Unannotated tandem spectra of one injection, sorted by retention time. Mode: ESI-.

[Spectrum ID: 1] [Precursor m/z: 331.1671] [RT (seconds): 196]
61.987  0.50
69.001  0.21
82.030  0.21
94.979  0.25
98.023  0.21
110.096  0.21
111.040  0.21
112.988  0.21
114.975  0.21
122.977  1.00
124.969  0.21
126.034  0.25
126.907  0.21
136.050  0.21
149.009  0.21
153.006  0.25
154.923  0.25
158.968  0.21
159.870  0.21
162.029  0.21
171.010  0.25
176.041  0.21
184.030  0.21
189.999  0.21
190.938  0.21
195.027  0.21
221.155  0.25
248.969  0.25

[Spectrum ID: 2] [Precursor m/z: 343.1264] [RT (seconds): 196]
59.017  0.17
61.988  0.09
83.049  0.17
98.023  0.07
111.081  0.07
113.018  0.07
115.047  0.07
116.928  0.07
120.015  0.07
122.975  0.07
127.041  0.09
132.078  0.07
134.990  0.07
140.985  0.09
145.052  0.17
146.966  0.07
152.002  0.07
155.022  0.07
157.041  0.07
160.963  0.07
178.977  0.09
187.066  0.17
199.077  0.07
201.021  0.17
229.147  0.09
261.090  0.09
262.071  0.09
283.258  1.00

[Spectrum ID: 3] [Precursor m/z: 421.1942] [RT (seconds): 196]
59.015  0.29
61.990  1.00
80.922  0.29
94.977  0.29
98.025  0.29
102.952  0.33
116.918  0.29
120.964  0.29
122.977  0.33
137.988  0.29
205.050  0.33
245.005  0.33
247.020  0.33
257.009  0.33
262.069  0.29
267.119  0.29
271.021  0.33
271.992  0.29
272.989  0.29
283.268  0.67
285.002  0.29
295.280  0.29
296.104  0.29
296.936  0.29
299.015  0.67
338.935  0.33
367.216  0.33
385.237  0.33

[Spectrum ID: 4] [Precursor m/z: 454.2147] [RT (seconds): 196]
61.984  1.00
79.963  0.86
80.965  0.86
96.978  0.86
101.936  0.86
113.038  0.86
120.959  0.86
121.991  0.86
124.006  0.86
126.908  0.86
127.038  0.86
130.048  0.86
136.050  0.86
151.043  1.00
172.122  0.86
175.030  0.86
176.978  0.86
199.131  0.86
204.966  0.86
206.082  0.86
216.997  0.86
225.925  0.86
229.066  0.86
231.018  0.86
232.921  0.86
244.027  0.86
253.191  0.86
391.104  1.00

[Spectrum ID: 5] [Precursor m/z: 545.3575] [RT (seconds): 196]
61.991  1.00
78.917  0.29
122.978  0.29
142.052  0.29
157.090  0.29
171.004  0.29
182.032  0.29
231.132  0.29
270.113  0.29
274.114  0.29
280.067  0.29
294.127  0.29
297.087  0.29
326.143  0.29
339.979  0.29
347.032  0.29
357.173  0.29
364.935  0.29
365.080  0.29
426.174  0.29
434.992  0.29
437.158  0.29
460.090  0.29
469.117  0.29
473.743  0.29
480.844  0.29
483.257  0.29
485.183  0.29

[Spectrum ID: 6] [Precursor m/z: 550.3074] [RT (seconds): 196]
78.957  0.14
79.966  0.12
98.025  0.12
115.017  0.12
137.989  0.12
140.105  0.12
151.074  0.14
153.107  0.12
157.020  0.12
199.000  0.12
199.131  0.57
222.038  0.12
232.028  0.12
233.187  0.12
242.184  0.12
279.193  0.28
295.191  1.00
335.238  0.28
340.214  0.12
353.235  0.43
394.952  0.12
396.176  0.28
418.878  0.12
423.897  0.12
424.870  0.12
433.159  0.12
492.226  0.28
506.211  0.14

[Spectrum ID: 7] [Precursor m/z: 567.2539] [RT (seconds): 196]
61.988  0.21
98.949  0.21
112.957  0.21
122.978  0.50
199.141  0.21
215.083  0.21
226.085  0.21
226.986  0.21
229.123  0.21
250.973  0.21
255.224  0.21
256.127  0.21
258.112  0.21
261.044  0.21
290.025  0.21
295.195  0.50
335.204  0.25
358.191  0.25
424.082  0.21
450.218  0.25
463.212  0.25
464.247  0.25
479.246  1.00
480.145  0.25
505.221  0.25
507.232  0.25
523.245  0.50
550.315  0.50

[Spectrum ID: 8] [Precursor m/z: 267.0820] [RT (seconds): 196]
59.016  0.33
61.990  1.00
75.013  0.29
79.956  0.29
80.972  0.29
89.025  0.29
96.960  0.29
98.027  0.29
111.044  0.29
122.981  0.29
135.032  0.33
137.004  0.29
163.023  0.29
167.016  0.29
171.102  0.29
195.039  0.29
205.070  0.29
206.942  0.29
223.956  0.29

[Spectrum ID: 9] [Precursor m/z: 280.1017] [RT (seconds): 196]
61.995  0.43
66.007  0.43
80.914  0.43
85.029  0.43
87.009  0.43
89.026  0.43
98.026  0.50
110.997  0.43
119.038  0.43
133.088  0.43
134.046  0.43
136.006  0.43
146.962  0.43
150.047  0.43
162.018  0.43
170.958  0.43
179.071  0.43
180.037  1.00
206.047  0.43
225.144  0.43
226.026  0.43
236.126  0.43
238.002  0.43
262.078  0.50

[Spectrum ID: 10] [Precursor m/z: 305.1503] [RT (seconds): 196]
59.012  1.00
61.993  1.00
68.998  0.43
73.042  0.43
77.042  0.43
78.912  0.50
83.016  0.43
85.027  0.43
94.031  0.43
100.015  0.43
115.053  0.43
116.968  0.43
122.978  1.00
124.006  0.43
126.902  0.43
131.045  0.43
133.068  0.43
134.031  0.43
134.152  0.43
141.015  0.43
141.986  0.43
147.010  0.43
155.138  0.50
161.043  0.43
170.980  0.43
172.099  0.43
173.004  0.43
180.970  0.50

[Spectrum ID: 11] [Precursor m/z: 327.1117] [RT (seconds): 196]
59.016  0.20
61.988  0.60
78.924  0.17
79.956  0.40
81.060  0.17
81.954  0.20
83.051  0.80
85.031  0.17
96.023  0.17
96.963  0.40
100.040  0.20
112.073  0.40
116.037  0.20
125.061  0.17
128.103  0.17
130.091  0.80
146.044  1.00
183.129  0.20
185.147  0.20
190.063  0.40
194.077  0.17
202.057  0.17
204.117  0.17
240.120  0.20
247.128  0.20
265.186  0.20
267.027  0.20
283.249  0.20

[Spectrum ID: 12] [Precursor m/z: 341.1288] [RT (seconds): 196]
59.012  0.29
61.989  0.29
69.033  0.29
71.013  0.29
72.007  0.29
73.041  0.33
78.916  0.29
83.051  0.67
99.043  0.33
109.026  0.33
115.052  0.67
123.083  0.67
127.041  0.67
145.049  0.33
151.050  0.33
157.075  0.33
168.102  0.29
172.912  0.29
175.056  0.29
176.977  0.67
180.069  0.29
187.076  1.00
190.154  0.29
195.106  0.33
261.105  0.33
279.245  0.33
281.249  0.67
327.225  0.33

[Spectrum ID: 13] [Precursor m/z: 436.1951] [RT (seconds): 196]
59.012  1.00
61.989  0.50
79.951  0.43
80.923  0.43
84.014  0.43
94.983  0.43
99.049  0.43
99.960  0.43
115.055  0.50
116.035  0.43
116.969  0.43
119.950  0.43
122.972  0.50
124.011  0.43
130.085  0.43
134.889  0.50
139.982  0.43
144.067  1.00
150.943  0.43
169.022  0.43
255.089  0.50
257.158  0.43
261.092  0.43
261.965  0.43
307.123  0.50
400.267  0.50
406.182  1.00
418.159  0.50

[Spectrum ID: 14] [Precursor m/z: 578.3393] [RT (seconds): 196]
59.017  0.20
61.989  0.20
78.957  0.17
79.953  0.17
97.007  0.17
122.974  0.40
123.978  0.17
124.976  0.20
125.979  0.17
152.994  0.20
180.996  0.20
191.017  0.17
196.069  0.17
198.996  0.17
253.100  0.20
257.223  0.17
261.101  0.17
279.184  0.20
293.176  0.17
307.192  0.17
309.294  0.20
445.258  0.20
458.121  0.17
463.267  0.20
468.192  0.17
491.269  1.00
504.268  0.20
522.230  0.20

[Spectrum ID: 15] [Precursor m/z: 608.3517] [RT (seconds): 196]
61.988  0.13
96.015  0.13
122.975  0.31
139.989  0.13
146.969  0.13
153.978  0.13
175.993  0.13
179.035  0.13
180.992  0.15
284.172  0.13
291.201  0.13
309.205  0.31
310.942  0.13
340.985  0.13
354.001  0.13
354.856  0.13
367.951  0.13
379.125  0.13
387.010  0.13
389.316  0.13
393.989  0.13
486.924  0.13
487.784  0.13
491.260  0.15
534.274  1.00
548.060  0.15
558.279  0.15
578.221  0.15

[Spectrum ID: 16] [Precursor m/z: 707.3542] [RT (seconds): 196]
111.025  0.50
119.949  0.43
121.943  0.43
136.887  0.43
152.002  0.43
218.040  0.43
254.037  0.43
282.993  0.43
283.280  0.43
303.026  0.43
319.025  0.43
325.164  0.50
347.210  0.43
351.096  0.43
415.058  0.43
423.232  0.43
449.237  0.50
476.211  0.43
495.005  0.43
501.920  0.43
514.261  0.43
523.113  0.43
526.826  0.43
543.247  1.00
580.223  0.43
587.003  0.43
604.281  0.50
608.233  0.43

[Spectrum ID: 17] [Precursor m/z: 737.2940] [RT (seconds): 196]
61.988  0.43
88.871  0.43
89.111  0.43
92.929  0.43
94.927  0.43
108.005  0.43
137.988  0.43
141.973  0.43
155.988  0.43
157.997  0.43
171.032  0.43
397.141  0.50
415.153  0.43
473.137  0.43
491.955  0.43
513.210  0.43
521.023  0.43
531.128  0.43
543.064  0.43
555.099  0.43
578.934  0.43
595.172  0.50
595.336  0.43
671.248  0.50
677.393  0.50
677.521  0.50
701.343  0.50
707.325  1.00

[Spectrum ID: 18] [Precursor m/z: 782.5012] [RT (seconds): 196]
72.009  0.25
86.030  0.21
122.977  0.25
155.056  0.21
173.047  0.25
176.056  0.21
199.042  0.50
200.050  0.21
230.052  0.21
287.062  0.21
397.139  0.21
405.180  0.21
406.176  0.21
416.806  0.21
543.244  0.21
558.900  0.21
563.051  0.21
583.426  0.21
606.456  0.21
608.413  0.21
629.865  0.21
652.381  0.21
658.306  0.21
702.337  0.25
714.327  0.25
720.383  0.25
722.433  0.25
737.243  1.00

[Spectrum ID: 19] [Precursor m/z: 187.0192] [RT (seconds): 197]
59.014  1.00
72.994  0.43
75.011  0.43
83.002  0.43
95.027  0.43
97.024  0.43
99.035  0.43
100.010  0.43
108.025  0.43
115.023  0.43
125.100  0.43
129.102  0.43
141.008  0.43

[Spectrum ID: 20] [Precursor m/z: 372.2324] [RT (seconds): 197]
60.015  0.29
61.988  1.00
79.958  0.33
82.027  0.33
104.043  0.29
122.972  1.00
125.003  0.29
127.048  0.67
145.059  0.33
149.014  0.29
154.056  0.29
167.032  0.29
170.044  0.29
184.057  0.29
207.102  0.29
214.002  0.29
254.030  0.29
255.129  0.29
263.922  0.33
268.075  0.29
279.170  0.29
279.903  0.33
285.073  0.29
287.058  0.29
312.215  0.29

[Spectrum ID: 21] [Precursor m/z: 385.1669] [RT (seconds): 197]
59.018  0.28
61.988  0.56
65.038  0.12
74.025  0.12
78.919  0.12
79.959  0.14
80.915  0.12
85.035  0.12
88.039  0.12
120.013  0.12
122.974  1.00
129.090  0.12
150.022  0.12
151.114  0.12
153.055  0.12
157.090  0.12
159.068  0.12
162.023  0.12
168.036  0.12
168.985  0.28
171.065  0.12
180.026  0.12
187.099  0.14
191.138  0.12
201.111  0.12
202.139  0.12
263.155  0.14
325.027  0.28

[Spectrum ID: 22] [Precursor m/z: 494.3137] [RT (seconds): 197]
72.995  0.11
96.923  0.11
122.978  0.40
123.968  0.13
134.898  0.11
140.982  0.11
142.028  0.11
165.071  0.11
177.104  0.11
186.074  0.11
187.108  0.11
192.966  0.11
196.037  0.11
198.113  0.11
225.062  0.11
253.258  0.11
260.109  0.11
265.142  0.11
269.213  0.13
279.221  0.11
297.237  1.00
298.112  0.11
301.148  0.11
304.047  0.13
311.274  0.11
333.229  0.13
369.249  0.13
458.181  0.13

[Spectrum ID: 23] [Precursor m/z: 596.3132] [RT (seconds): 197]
61.992  0.43
98.029  0.43
122.974  1.00
126.905  0.43
139.991  0.43
155.033  0.43
167.031  0.43
192.968  0.43
197.026  0.43
223.042  0.43
263.894  0.43
272.942  0.43
275.106  0.43
295.952  0.43
297.164  0.50
314.110  0.43
352.936  0.43
370.116  0.43
381.248  0.43
408.062  0.43
410.051  0.43
413.173  0.43
423.304  0.43
432.040  0.43
434.175  0.43
494.286  1.00
522.258  1.00
560.150  1.00

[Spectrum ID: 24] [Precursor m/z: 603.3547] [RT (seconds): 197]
124.007  0.50
150.971  0.43
152.989  0.43
155.117  0.43
168.086  0.43
177.035  0.43
186.091  0.43
204.186  0.43
213.113  0.43
236.869  0.43
245.985  0.43
247.068  0.50
261.987  0.43
266.029  0.43
267.096  0.43
276.081  0.43
278.175  0.43
278.907  0.43
287.108  0.43
303.229  0.43
304.236  0.43
324.852  0.43
425.284  0.50
453.285  1.00
461.013  0.50
493.183  0.50
529.319  0.50
585.288  0.50

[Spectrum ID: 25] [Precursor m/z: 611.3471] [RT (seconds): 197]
83.052  0.86
116.944  0.86
141.012  0.86
146.957  0.86
156.985  0.86
158.943  1.00
170.033  0.86
171.891  0.86
184.106  0.86
190.941  0.86
200.052  0.86
219.002  0.86
229.089  0.86
255.230  0.86
453.258  1.00
458.711  0.86
469.062  0.86
470.804  0.86
472.957  0.86
474.235  0.86
476.199  0.86
480.948  0.86
537.305  1.00
548.306  1.00
551.011  1.00
567.354  1.00
579.296  1.00
603.311  1.00

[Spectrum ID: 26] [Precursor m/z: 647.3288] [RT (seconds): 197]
122.978  0.11
137.986  0.09
158.945  0.09
184.068  0.09
195.018  0.09
198.059  0.09
200.042  0.09
201.009  0.09
227.058  0.09
240.037  0.09
249.045  0.09
255.104  0.09
276.097  0.09
309.170  0.09
310.152  0.09
325.184  0.09
329.106  0.09
340.977  0.09
350.141  0.09
351.159  0.09
353.837  0.09
386.203  0.09
401.066  0.09
411.196  0.09
412.217  0.09
428.836  0.09
483.241  0.11
611.318  1.00

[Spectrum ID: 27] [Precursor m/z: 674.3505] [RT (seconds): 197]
61.989  1.00
119.944  0.43
121.942  0.43
139.981  0.43
141.018  0.43
200.048  0.43
206.015  0.43
212.936  0.43
238.006  0.43
295.043  0.43
298.148  0.43
315.985  0.43
341.062  0.43
387.962  0.43
412.226  0.43
428.178  0.43
428.967  0.43
447.146  0.43
492.940  0.43
510.856  0.50
515.029  0.43
528.281  0.43
532.265  0.43
536.215  0.43
552.896  0.43
568.489  0.43
584.295  0.50
611.245  0.50

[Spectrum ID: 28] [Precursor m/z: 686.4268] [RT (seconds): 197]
69.006  0.86
78.958  0.86
94.986  0.86
118.969  0.86
119.947  0.86
155.019  0.86
169.023  0.86
314.934  0.86
374.199  1.00
389.241  0.86
399.936  0.86
410.051  0.86
417.208  0.86
423.943  0.86
430.196  0.86
448.118  0.86
457.225  0.86
464.859  0.86
505.092  0.86
510.164  0.86
532.252  0.86
534.277  0.86
542.782  0.86
547.037  0.86
560.859  0.86
564.165  0.86
565.962  0.86
572.941  0.86

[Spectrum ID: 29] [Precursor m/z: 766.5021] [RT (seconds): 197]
61.992  0.86
173.037  0.86
208.053  0.86
217.001  0.86
249.034  0.86
314.254  0.86
404.894  0.86
442.927  0.86
446.124  0.86
490.257  0.86
564.215  0.86
567.575  0.86
582.347  0.86
583.260  0.86
589.047  0.86
593.417  0.86
593.863  0.86
610.644  0.86
615.738  0.86
646.053  0.86
656.241  0.86
668.941  0.86
676.260  0.86
682.846  0.86
686.347  1.00
688.200  0.86
689.211  0.86
706.327  1.00

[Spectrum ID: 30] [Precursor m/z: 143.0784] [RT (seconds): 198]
42.000  0.67
57.038  0.29
59.016  1.00
60.021  0.29
61.021  0.33
71.014  0.29
78.926  0.29
80.917  1.00
81.955  0.67
96.981  0.29
116.047  0.29

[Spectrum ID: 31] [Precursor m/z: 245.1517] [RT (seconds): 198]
42.000  0.29
59.014  1.00
71.016  0.29
80.965  0.33
84.010  0.29
87.046  0.29
95.012  0.29
101.050  0.33
111.009  0.29
116.956  0.29
120.939  0.29
129.018  0.33
131.038  0.29
137.029  0.29
138.068  0.29
141.025  0.33
156.942  0.29
180.981  0.29
183.029  0.29
185.120  0.33
199.016  0.29
199.165  0.29
226.957  0.29

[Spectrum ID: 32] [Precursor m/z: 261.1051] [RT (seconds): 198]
46.996  0.60
59.019  0.20
61.995  0.17
62.965  0.17
63.963  0.17
80.917  0.40
88.036  0.17
95.938  0.17
98.025  0.17
98.955  0.17
99.081  0.17
106.986  0.17
111.058  0.20
112.043  0.20
113.071  0.17
116.971  0.17
122.974  0.20
125.094  0.17
127.090  1.00
148.046  0.20
169.106  0.17
171.072  0.20
175.090  0.60
178.932  0.17
201.017  0.17
205.048  0.17
217.093  0.17

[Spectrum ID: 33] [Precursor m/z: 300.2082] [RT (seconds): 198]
59.014  0.67
59.997  0.29
61.988  1.00
74.989  0.29
76.023  0.29
81.008  0.29
88.041  0.33
93.031  0.33
96.959  0.33
99.058  0.29
101.992  0.29
121.016  0.29
127.100  0.29
129.109  0.33
129.868  0.29
130.086  0.29
138.014  0.29
138.988  0.29
140.072  0.29
143.121  0.33
146.056  0.33
151.074  0.29
168.149  0.29
173.013  0.33
174.018  0.33
199.002  0.33
218.005  0.33
224.025  0.33

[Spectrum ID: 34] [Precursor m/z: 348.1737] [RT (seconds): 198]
58.029  0.29
59.013  0.33
61.988  0.67
80.917  0.29
83.052  0.29
86.009  0.29
87.062  0.29
96.960  0.29
98.027  0.29
101.028  0.29
122.978  0.33
125.017  0.29
130.088  1.00
131.042  0.67
135.053  0.29
140.044  0.33
143.085  0.29
146.045  0.29
147.044  0.29
158.089  0.67
162.023  0.29
164.076  0.33
164.909  0.29
170.087  0.29
176.002  0.29
180.078  0.29
191.122  0.33
327.230  0.33

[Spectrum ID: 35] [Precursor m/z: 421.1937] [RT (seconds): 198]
59.011  0.50
61.987  0.21
80.914  0.21
84.007  0.21
87.007  0.21
94.930  0.21
98.023  0.25
99.012  0.21
102.953  0.21
106.912  0.21
120.961  1.00
122.967  0.25
124.009  0.21
130.953  0.21
134.040  0.21
135.032  0.21
149.101  0.21
152.992  0.21
240.878  0.25
255.089  0.50
285.009  0.25
299.217  0.25
303.011  0.50
358.188  0.25
375.034  0.25
383.215  0.25
385.223  0.25
393.035  0.25

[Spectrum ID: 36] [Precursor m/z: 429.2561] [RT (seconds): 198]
42.002  0.20
59.017  0.60
73.029  0.20
79.960  0.17
81.034  0.20
83.017  0.17
85.025  0.17
97.028  0.20
101.030  0.20
122.975  0.40
142.031  0.20
143.031  0.40
153.015  0.20
161.046  0.20
192.957  0.20
230.941  0.20
249.096  0.60
262.943  0.20
291.100  0.20
332.190  0.20
333.241  0.40
351.238  0.60
369.076  0.40
369.249  1.00
391.126  0.20
394.189  0.20
399.258  0.20
411.199  0.20

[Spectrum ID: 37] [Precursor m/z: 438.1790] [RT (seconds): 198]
45.993  0.02
61.988  1.00
81.037  0.02
98.953  0.02
99.957  0.03
113.038  0.02
122.972  0.03
124.045  0.02
127.048  0.02
171.080  0.03
174.081  0.02
180.061  0.02
199.091  0.03
200.064  0.02
202.071  0.02
213.076  0.02
224.166  0.02
227.101  0.03
235.006  0.02
251.163  0.02
257.092  0.03
269.157  0.03
274.077  0.03
283.952  0.02
290.087  0.02
292.173  0.02
356.021  0.03
369.243  0.03

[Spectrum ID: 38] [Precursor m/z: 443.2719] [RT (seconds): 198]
42.001  0.29
59.017  0.29
61.988  0.67
71.012  0.29
75.010  0.29
96.012  0.29
98.027  0.29
98.953  0.29
111.059  0.29
112.981  0.29
122.978  0.67
128.033  0.67
129.072  0.33
169.064  0.33
216.993  0.33
240.137  0.33
241.123  0.29
250.161  0.29
254.163  0.29
255.093  0.29
256.163  0.29
256.955  0.29
258.089  0.29
281.077  0.29
287.131  0.29
383.193  0.33
413.256  0.33
425.237  1.00

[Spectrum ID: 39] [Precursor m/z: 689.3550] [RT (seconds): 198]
80.915  0.21
119.950  0.21
122.975  1.00
151.086  0.21
153.896  0.21
181.066  0.21
201.053  0.21
205.070  0.21
236.104  0.21
237.020  0.21
240.037  0.21
261.099  0.21
349.886  0.21
365.258  0.21
397.441  0.21
408.110  0.21
409.170  0.21
413.239  0.21
415.172  0.21
443.249  0.25
444.069  0.21
463.796  0.21
464.244  0.21
465.229  1.00
468.730  0.21
481.066  0.21
629.008  0.25
671.299  0.50

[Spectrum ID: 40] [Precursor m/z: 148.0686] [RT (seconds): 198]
66.000  0.86
92.051  1.00
102.033  0.86

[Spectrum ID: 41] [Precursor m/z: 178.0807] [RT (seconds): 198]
42.039  0.50
44.012  0.50
44.999  1.00
57.033  0.43
58.031  0.50
59.014  1.00
60.020  0.43
61.988  1.00
70.025  0.50
72.045  0.50
75.014  1.00
78.037  0.43
82.027  0.43
86.033  0.43
87.004  0.43
90.060  0.50
100.038  1.00
102.061  0.43
112.040  0.43
116.032  0.50
130.045  0.50
131.973  0.43
135.021  0.43

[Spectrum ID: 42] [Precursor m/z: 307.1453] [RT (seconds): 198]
42.000  0.29
61.988  0.67
80.917  0.29
91.064  0.29
96.958  0.29
97.064  0.29
122.972  0.33
124.010  0.29
126.905  0.29
128.035  1.00
128.927  0.29
133.052  0.29
134.895  0.29
142.986  0.29
144.959  0.29
146.059  0.29
147.042  0.29
148.055  0.29
164.078  0.67
184.030  0.29
186.093  0.29
201.081  0.29
202.079  0.29
203.077  0.29
208.841  0.29
222.005  0.29
227.202  0.33
287.069  0.33

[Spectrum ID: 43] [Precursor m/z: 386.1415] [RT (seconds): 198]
59.017  0.50
61.990  1.00
71.012  0.43
75.035  0.43
79.961  0.43
81.042  0.43
85.033  0.50
86.025  0.43
87.051  0.43
95.052  0.43
96.045  0.43
96.974  0.43
109.031  0.43
122.977  1.00
127.043  0.43
128.035  0.50
140.980  0.43
144.032  0.43
145.042  0.50
147.005  0.43
152.121  0.43
163.091  0.43
164.069  0.43
177.010  0.43
204.083  0.50
209.117  0.50
308.239  0.50
342.133  0.50

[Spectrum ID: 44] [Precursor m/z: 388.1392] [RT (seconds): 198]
59.012  0.29
61.991  0.33
78.985  0.29
81.033  0.33
96.960  0.67
122.981  0.67
124.006  0.67
124.973  0.29
145.062  0.29
150.045  0.29
155.972  0.29
162.038  0.29
174.022  0.29
185.120  0.29
189.034  0.29
190.920  0.29
198.044  0.29
202.073  0.29
204.045  0.33
218.021  0.29
222.084  0.29
223.040  0.29
223.977  0.33
226.007  0.29
227.069  0.29
255.947  1.00
283.062  0.33
352.219  0.33

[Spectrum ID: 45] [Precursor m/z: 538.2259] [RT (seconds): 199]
41.998  0.29
61.990  0.29
78.923  0.29
80.917  0.29
86.001  1.00
113.030  0.29
116.931  0.29
117.058  0.29
117.938  0.29
122.980  0.67
137.986  0.29
152.003  0.33
255.078  0.33
284.065  0.33
374.830  0.33
375.116  0.33
385.966  0.29
391.046  0.29
396.201  0.29
408.150  0.29
413.279  0.29
423.978  0.29
426.226  0.33
427.141  0.29
431.190  0.29
432.031  0.29
478.170  0.33
503.145  0.33

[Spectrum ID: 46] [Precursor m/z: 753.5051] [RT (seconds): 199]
89.026  0.03
415.150  0.05
606.196  0.03
693.434  1.00
693.660  0.03

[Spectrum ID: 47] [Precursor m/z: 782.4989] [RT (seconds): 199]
57.978  0.10
83.013  0.10
92.925  0.10
119.949  0.10
126.036  0.10
143.040  0.10
154.049  0.10
156.060  0.10
173.035  0.11
199.042  0.11
200.052  0.11
320.156  0.10
375.012  0.10
385.050  0.10
388.158  0.10
415.138  0.22
521.013  0.10
527.084  0.10
583.426  0.10
632.435  0.11
633.955  0.10
641.134  0.10
643.014  0.10
691.241  0.11
693.456  1.00
722.410  0.11
738.495  0.11
753.371  0.11

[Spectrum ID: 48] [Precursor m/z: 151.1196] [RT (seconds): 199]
43.003  0.50
59.017  1.00
61.992  0.43
63.951  0.43
64.943  0.43
67.019  0.43
78.988  0.43
81.995  0.43
92.019  0.43
107.057  0.43
108.025  0.43
118.897  0.43
133.062  0.43
136.017  0.43

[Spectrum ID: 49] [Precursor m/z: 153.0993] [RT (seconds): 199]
45.993  0.43
46.992  0.43
59.015  1.00
66.010  0.43
69.032  0.50
79.964  0.50
82.030  0.43
109.029  0.43
119.972  0.43
126.020  0.43

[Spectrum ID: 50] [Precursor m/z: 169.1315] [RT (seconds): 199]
40.021  0.50
65.016  0.43
83.038  0.43
88.037  1.00
96.960  0.50
97.063  0.50
105.031  0.43
109.909  0.43

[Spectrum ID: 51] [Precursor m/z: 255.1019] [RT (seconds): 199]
42.000  1.00
45.996  0.02
59.017  0.02
61.989  0.14
69.039  0.03
80.913  0.03
81.971  0.02
106.985  0.02
110.997  0.02
114.051  0.02
114.899  0.02
116.070  0.02
124.009  0.02
125.013  0.02
133.107  0.02
134.942  0.02
136.004  0.02
137.012  0.02
148.038  0.03
151.117  0.03
169.066  0.08
174.939  0.06
180.029  0.03
196.075  0.08
197.056  0.15
211.105  0.06
212.082  0.11
240.066  0.78

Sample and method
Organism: Haliotis discus hannai
Acquired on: ABI Sciex 5600 TripleTOF
Method: negative ion mode, HILIC
Acclimation: 30 °C for 62 days
Treatment: 31 °C acute heat for 3 hours
Material: hepatopancreas
Run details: chromatography: HILIC; Acquity UPLC BEH Amide (100 x 2.1mm, 1.7µm); heat exposure: group H exposure to 31°C for 3hours
Dataset: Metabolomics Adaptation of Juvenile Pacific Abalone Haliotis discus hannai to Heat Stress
